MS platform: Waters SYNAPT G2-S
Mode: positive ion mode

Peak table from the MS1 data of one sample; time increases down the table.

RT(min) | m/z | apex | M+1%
5.22 | 150.112 | 3.0e2 | -
5.25 | 341.092 | 2.6e2 | -
5.26 | 102.968 | 2.3e2 | -
5.26 | 142.037 | 1.9e2 | -
5.26 | 84.995 | 1.1e2 | -
5.27 | 150.114 | 2.2e2 | -
5.29 | 136.932 | 2.1e2 | -
5.30 | 768.118 | 3.1e2 | 33
5.30 | 157.044 | 2.4e2 | -
5.30 | 177.129 | 1.6e2 | -
5.30 | 139.123 | 1.2e2 | -
5.31 | 206.139 | 8.5e1 | -
5.32 | 214.956 | 3.2e2 | -
5.32 | 239.149 | 1.8e2 | -
5.33 | 157.133 | 9.6e1 | -
5.34 | 228.122 | 1.6e2 | -
5.34 | 104.993 | 1.2e2 | -
5.35 | 122.060 | 1.1e2 | -
5.35 | 198.978 | 7.6e1 | -
5.37 | 172.943 | 2.8e2 | -
5.37 | 128.954 | 2.3e2 | -
5.37 | 152.057 | 1.2e2 | -
5.39 | 508.001 | 2.8e2 | -
5.40 | 325.212 | 1.7e2 | -
5.40 | 83.999 | 1.1e2 | -
5.41 | 198.161 | 3.3e2 | -
5.41 | 126.022 | 2.7e2 | -
5.41 | 640.638 | 2.4e2 | 52
5.41 | 419.077 | 2.0e2 | -
5.41 | 410.027 | 1.5e2 | -
5.41 | 170.096 | 3.0e2 | -
5.41 | 154.122 | 2.7e2 | -
5.41 | 262.980 | 1.2e2 | -
5.42 | 429.039 | 2.2e2 | -
5.45 | 187.147 | 9.3e1 | -
5.47 | 142.034 | 1.7e2 | -
5.48 | 171.148 | 3.4e2 | -
5.48 | 130.933 | 1.7e2 | -
5.48 | 177.129 | 1.1e2 | -
5.49 | 384.570 | 2.7e2 | -
